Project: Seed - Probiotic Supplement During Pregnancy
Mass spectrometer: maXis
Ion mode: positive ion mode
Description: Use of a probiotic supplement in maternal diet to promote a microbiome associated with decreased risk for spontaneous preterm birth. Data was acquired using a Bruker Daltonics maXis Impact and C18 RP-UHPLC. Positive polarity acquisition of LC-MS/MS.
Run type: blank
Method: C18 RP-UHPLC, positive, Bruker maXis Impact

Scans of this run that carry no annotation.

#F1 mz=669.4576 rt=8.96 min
669.4575 100
667.0876 2
667.4178 2
666.7640 2
666.5106 1
667.5275 1
667.4662 1
667.7578 1
387.2562 1
197.0095 1
312.3018 1
619.4237 1

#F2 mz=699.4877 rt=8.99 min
699.4867 100
401.2376 1
438.2918 1
467.3231 1
696.4608 1
697.4633 1
695.9581 1
380.2523 1
496.3343 1
349.1912 1
380.7536 1
409.2736 1
697.9472 1
447.3081 1
371.2501 1
387.2533 1
117.0919 1
467.8286 1
525.8617 1
233.1748 1
389.2598 1
458.3025 1

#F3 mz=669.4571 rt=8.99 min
669.4576 100
667.5198 6
667.4369 6
667.0859 5
311.3024 3
666.7520 3
666.5062 3
667.7467 2
215.0189 2
622.7190 1
484.3781 1
666.4490 1
365.1362 1

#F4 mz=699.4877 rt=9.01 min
699.4873 100
696.4683 1
401.2401 1

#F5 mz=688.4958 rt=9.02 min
117.0922 100
175.1350 82
389.2552 76
447.2981 71
505.3416 57
621.4272 44
563.3864 41
313.2014 40
233.1779 36
679.4754 35
115.0757 28
157.1233 24
390.2588 24
157.1048 21
331.2119 21
564.3864 20
186.1234 19
680.4754 18
506.3477 17
448.3035 16
81.0326 16
371.2477 15

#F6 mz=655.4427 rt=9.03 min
655.4420 100
632.4411 5
632.9361 4
337.1073 4
338.1086 2
633.4411 2
653.4766 2
652.4363 2
603.9201 2
115.0753 2
329.2457 1
305.1599 1
653.4199 1

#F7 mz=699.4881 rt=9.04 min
699.4877 100
698.4775 1
698.9789 1

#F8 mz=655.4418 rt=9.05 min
655.4427 100
632.9418 5
338.1149 5
632.4409 5
653.4452 3
337.1085 3
652.4413 3
139.0772 1
653.0917 1
115.0771 1
504.8022 1
633.4457 1
317.1868 1
189.1134 1

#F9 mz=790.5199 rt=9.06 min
790.5188 100
788.5300 3
787.5654 3
788.5933 1
337.1098 1
162.9092 1
227.1286 1

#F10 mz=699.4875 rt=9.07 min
699.4877 100
698.4779 3
698.9833 2

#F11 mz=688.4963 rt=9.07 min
447.2991 100
175.1348 93
389.2565 92
117.0923 88
505.3414 87
563.3856 65
621.4263 52
331.2144 48
313.2039 42
679.4741 42
233.1772 35
186.1260 31
157.1035 29
448.3051 27
506.3459 25
390.2603 25
564.3898 25
371.2460 23
429.2886 22
157.1224 22
255.1584 19
115.0759 19

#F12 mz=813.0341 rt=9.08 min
813.0336 100
810.5419 2
177.1156 1
746.4937 1
633.1757 1
699.4631 1

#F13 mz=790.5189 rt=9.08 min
790.5183 100
787.5433 3
133.0869 1
337.1098 1
108.0887 1
365.1425 1
788.5229 1
247.2130 1

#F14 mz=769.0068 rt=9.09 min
769.0067 100
765.5798 2
699.4764 2
699.9866 2
767.4846 1
765.5268 1
337.1104 1
419.2405 1
338.1114 1

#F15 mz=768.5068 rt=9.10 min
768.5049 100
337.1090 2
699.9916 2
765.5908 1
155.1002 1
699.4796 1
766.4778 1
133.0878 1
765.0266 1
765.5278 1
165.0914 1
315.1805 1
545.3602 1
680.4523 1

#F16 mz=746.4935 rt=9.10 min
746.4913 100
698.4784 6
698.9824 4
743.5278 2
743.4950 2
260.2451 2
744.5374 2
177.1187 1
449.3296 1
699.9670 1
319.1524 1
446.2362 1
89.0616 1

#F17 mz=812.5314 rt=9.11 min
812.5342 100
724.9736 3
746.9980 2
746.4799 2
809.6064 2
221.1462 1
184.8899 1
809.5476 1

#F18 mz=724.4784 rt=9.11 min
724.4788 100
721.5119 2
722.5123 2
721.4608 2
133.0881 2
593.3571 2
720.9965 1
699.4926 1
203.1823 1
89.0602 1

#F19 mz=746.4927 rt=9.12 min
746.4915 100
743.5200 2
698.4855 2
698.9825 2
744.5450 1
744.4926 1
699.4776 1
463.2585 1
261.1211 1
743.4707 1
568.3047 1
155.1044 1

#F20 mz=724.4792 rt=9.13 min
724.4775 100
599.4390 4
722.4796 3
721.5024 2
600.4383 2
621.3419 2
593.3423 2
131.0727 2
698.9729 1
117.0938 1
721.4332 1
687.4518 1
688.4612 1
177.1279 1
287.1404 1

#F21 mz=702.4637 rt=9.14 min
699.4863 100
699.9889 68
698.9820 48
700.4908 30
702.4628 28

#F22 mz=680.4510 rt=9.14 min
680.4499 100
677.4536 41
677.9617 29
365.1420 28
678.4634 14
337.1089 10
115.0767 7
366.1462 4
117.0925 4
87.0438 4
99.0828 3
108.0872 3
603.9191 2
157.1233 2
137.1067 2

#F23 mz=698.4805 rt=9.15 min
698.4811 100
438.2988 1
409.2714 1
447.2957 1
583.4002 1
696.4545 1
695.4497 1
401.2318 1
695.5240 1
380.2543 1
429.2995 1

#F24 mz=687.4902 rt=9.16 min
115.0760 100
684.4613 98
684.9662 85
445.2823 44
685.4717 39
387.2390 34
311.1879 23
505.3412 21
503.3267 18
157.1225 17
685.9687 15
97.0644 14
679.4812 14
447.2996 14
231.1621 13
687.4917 13
388.2463 13
329.1971 12
504.3336 11
175.1349 11
485.3102 11
446.2876 11

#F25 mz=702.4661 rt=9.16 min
702.4645 100
699.4868 99
698.9828 75
699.9885 61
700.4868 25
698.4831 5

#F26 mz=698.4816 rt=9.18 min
698.4817 100
696.4670 2
447.2987 1
696.5615 1
438.7859 1
337.1075 1
380.2468 1
679.4811 1
661.4625 1
695.4731 1
409.2732 1
695.5661 1
467.3168 1
614.4132 1
243.1217 1
419.2415 1
496.3464 1
351.2292 1
507.2950 1
525.3775 1
525.8519 1
563.3840 1

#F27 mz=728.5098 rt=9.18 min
728.5108 100
724.9828 30
725.4861 22
725.9813 9
725.8382 7
726.1761 5
726.5100 4
724.4818 2
726.9877 2

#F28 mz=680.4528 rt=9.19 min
680.4523 100
365.1420 17
677.4545 8
337.1092 6
677.9634 6
678.4550 4
366.1414 3
338.1093 1
177.1147 1
661.9526 1
133.0880 1
287.1544 1
661.4537 1
99.0821 1
632.4397 1
604.9201 1

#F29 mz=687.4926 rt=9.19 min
684.4654 100
684.9659 66
685.4695 40
685.9686 16
115.0765 7
661.9692 4
387.2405 4
661.4637 4

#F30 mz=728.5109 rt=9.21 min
728.5112 100
724.9822 9
725.4863 8
725.8440 3
725.9868 2
726.1792 2
726.5082 1
724.4906 1
117.0927 1
726.9919 1

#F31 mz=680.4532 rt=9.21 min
680.4513 100
365.1441 14
337.1110 7
661.4577 5
366.1471 3
677.4714 3
661.9626 2
678.4603 1
117.0927 1
677.9619 1
677.4213 1
175.1362 1
338.1098 1
676.9523 1
507.2856 1
662.4598 1
632.9413 1
420.2393 1
397.2299 1
567.3295 1

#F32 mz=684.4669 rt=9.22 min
684.4656 100
680.9548 44
681.4553 28
681.9565 14
661.4651 7
682.4656 6
661.9626 4
680.4552 2
295.0135 2

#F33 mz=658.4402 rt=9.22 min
658.4378 100
655.4565 4
655.9460 2
471.2699 1
375.2050 1
656.4578 1
655.0906 1
419.2448 1
233.0883 1
656.7308 1
177.1152 1

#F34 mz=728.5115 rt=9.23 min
728.5110 100
725.5015 2
724.9836 2
725.8450 2
726.1776 1
726.4980 1
725.9838 1

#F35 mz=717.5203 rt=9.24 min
117.0923 100
447.3018 95
389.2570 94
563.3874 74
505.3446 71
175.1351 68
621.4307 54
679.4747 49
331.2144 36
233.1791 33
313.2039 29
157.1055 28
186.1260 27
448.3044 24
680.4709 24
506.3489 23
622.4341 21
503.3253 20
564.3906 19
99.0823 16
429.2907 16
390.2630 15

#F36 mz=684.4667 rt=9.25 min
684.4659 100
680.9553 44
681.4551 37
681.9554 10
661.9647 5
682.4609 5
661.4567 5
662.4771 4
658.4371 3
680.4636 2

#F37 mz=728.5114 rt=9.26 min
728.5118 100
725.8436 1
725.5042 1
726.1756 1
726.5123 1

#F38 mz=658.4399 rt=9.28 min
658.4395 100
655.4374 3
655.4833 2
489.3662 2
655.9542 2
342.7784 1

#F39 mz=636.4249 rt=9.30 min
636.4241 100
633.4396 5
325.2016 4
633.1475 3
634.1661 2
634.4874 2
221.1187 2
397.2250 2

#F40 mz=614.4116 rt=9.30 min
614.4103 100
612.7253 2
184.8913 2
427.2310 2
191.1822 2
375.2086 1
333.1783 1
283.2621 1
551.3488 1
271.1548 1
419.2322 1

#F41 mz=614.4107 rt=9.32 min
614.4108 100
611.4522 3

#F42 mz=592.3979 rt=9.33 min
592.3965 100
589.4184 20
590.4218 7
333.1697 2
335.1803 2
307.1890 2
419.2358 2

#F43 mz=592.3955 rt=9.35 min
592.3951 100
589.4203 39
590.4188 22
333.1718 3
307.1902 3
376.2079 3
337.1146 3

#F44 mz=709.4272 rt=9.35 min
706.4850 100
709.4288 87
706.9780 60
707.4876 49
706.8260 35
706.1669 28
365.1416 20
707.4082 20
117.0925 14
707.1652 12
175.1357 10
233.1767 9
690.4865 9
653.3619 9
579.2827 8
705.9760 8
108.0867 8
115.0769 6
366.1481 6
690.9798 5
87.0439 5
654.3660 5

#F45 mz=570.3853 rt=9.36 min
570.3842 100
284.8218 3
293.1758 3
567.3983 3
191.0299 3

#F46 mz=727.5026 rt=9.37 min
727.5018 100
725.8442 39
725.5088 29
725.1675 4
724.8337 2
724.4979 2
725.7621 2

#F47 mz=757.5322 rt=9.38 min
757.5313 100
754.5005 2
753.9916 1
755.5290 1
728.5076 1
728.0029 1
365.1397 1

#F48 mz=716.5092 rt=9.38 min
713.4854 100
713.9874 93
714.4891 47
714.9916 15
115.0768 6
690.4794 6

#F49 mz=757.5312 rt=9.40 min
757.5313 100
754.0045 1

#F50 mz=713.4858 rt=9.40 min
713.4866 100
690.9832 4
262.2563 3
690.4836 3
709.9667 3
117.0912 2
157.1219 2
233.1789 2
710.4811 2
691.4933 2
621.4285 2
711.4835 2
389.2593 1
619.4155 1
534.5012 1
409.7711 1
710.9736 1
447.3048 1
445.2845 1
679.4702 1
409.2729 1
516.4859 1

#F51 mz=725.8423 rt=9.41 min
725.8433 100
723.4048 14
723.4969 4
337.1118 3
667.3359 3
723.9774 3
722.4732 3
593.3360 2
621.3359 2
706.4984 2
611.2894 2
496.3304 2
681.4791 2
93.0713 2

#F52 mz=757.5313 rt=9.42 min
757.5315 100
756.5239 2
757.0256 2

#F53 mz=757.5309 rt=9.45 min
757.5313 100
756.5236 5
757.0262 4

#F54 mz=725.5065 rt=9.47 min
725.5078 100
722.5041 17
723.5106 8
337.1120 4
621.3373 4
721.9993 3
211.0978 2
593.3473 2
117.0929 2
534.3966 2
135.1202 1
721.5210 1

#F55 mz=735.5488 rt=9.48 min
117.0923 100
175.1348 89
108.0868 88
233.1773 50
87.0452 47
115.0763 43
137.1078 42
157.1231 36
99.0809 35
166.1303 23
101.0958 18
425.3169 14
59.0516 14
118.0950 13
176.1412 12
291.2174 12
367.2712 11
309.2314 11
173.1176 10
215.1650 10
159.1384 9
732.5135 7

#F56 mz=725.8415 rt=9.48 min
725.8419 100
722.5066 5
337.1110 3
723.5306 3
723.4739 2
157.1232 2
438.2931 1
415.2886 1
117.0927 1

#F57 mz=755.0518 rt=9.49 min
752.4854 100
752.9911 90
753.4846 83
389.2600 72
563.3809 57
621.4291 55
505.3363 55
175.1330 45
447.2994 40
737.5228 37
331.2140 36
117.0940 33
506.3394 33
233.1767 32
445.2820 32
679.4641 31
157.1054 31
661.4647 30
753.5426 29
738.5255 28
564.3810 27

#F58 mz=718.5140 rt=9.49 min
409.2766 100
438.2928 93
496.3341 74
447.3042 68
467.3167 58
525.3607 58
583.4009 45
389.2583 42
554.8777 42
525.8534 36
175.1334 33
409.7742 32
467.8199 28
342.2242 27
505.3411 27
233.1789 26
716.5249 26
351.2308 25
621.4354 25
380.2602 25
496.8413 25
117.0924 23

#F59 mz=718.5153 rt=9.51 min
438.2940 100
409.2751 98
380.2519 85
467.3179 81
715.5087 67
496.3413 64
409.7739 62
467.8177 60
525.3594 48
380.7541 47
496.8378 46
554.3779 46
175.1331 45
313.2010 43
583.9019 40
389.2580 40
117.0925 32
157.1034 32
351.2273 30
679.4656 29
716.4624 28
612.4213 27

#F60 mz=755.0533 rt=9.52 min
505.3445 100
117.0902 96
447.2975 89
752.5029 84
753.4902 84
679.4730 78
753.5470 77
621.4308 70
563.3842 65
751.5272 63
173.1186 60
389.2613 59
752.9853 59
115.0746 55
371.2475 50
337.1087 49
737.5007 49
365.1407 47
233.1771 43
677.4467 43

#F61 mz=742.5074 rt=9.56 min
742.5067 100
719.5010 6
115.0773 5
445.2856 5
117.0914 5
387.2406 3
720.0082 3
175.1345 3
621.4313 2
725.5098 2
389.2557 2
563.3868 2
505.3465 2
619.4101 2
503.3237 2
157.1231 2
313.2006 2
447.2975 2
561.3631 2
737.5002 2
99.0821 2
720.5095 2

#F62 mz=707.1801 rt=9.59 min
707.1805 100
365.1407 9
705.4376 4
175.1331 3
108.0865 3
705.4897 3
117.0926 3
137.1069 3
115.0781 3
366.1385 2
233.1798 2
337.1080 2
195.1512 2
99.0795 2
357.0726 2
389.2576 2
87.0456 2
355.0692 2
704.4952 1
281.0578 1
359.0314 1
445.2789 1

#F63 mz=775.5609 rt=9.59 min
117.0922 100
389.2579 96
175.1348 91
505.3421 87
447.2991 83
563.3851 80
621.4257 74
737.5108 62
186.1258 57
679.4709 53
331.2152 47
157.1232 40
233.1779 37
680.4709 26
564.3865 25
448.3010 23
371.2451 22
506.3432 22
157.1031 20
445.2842 20
622.4363 19
313.2021 19
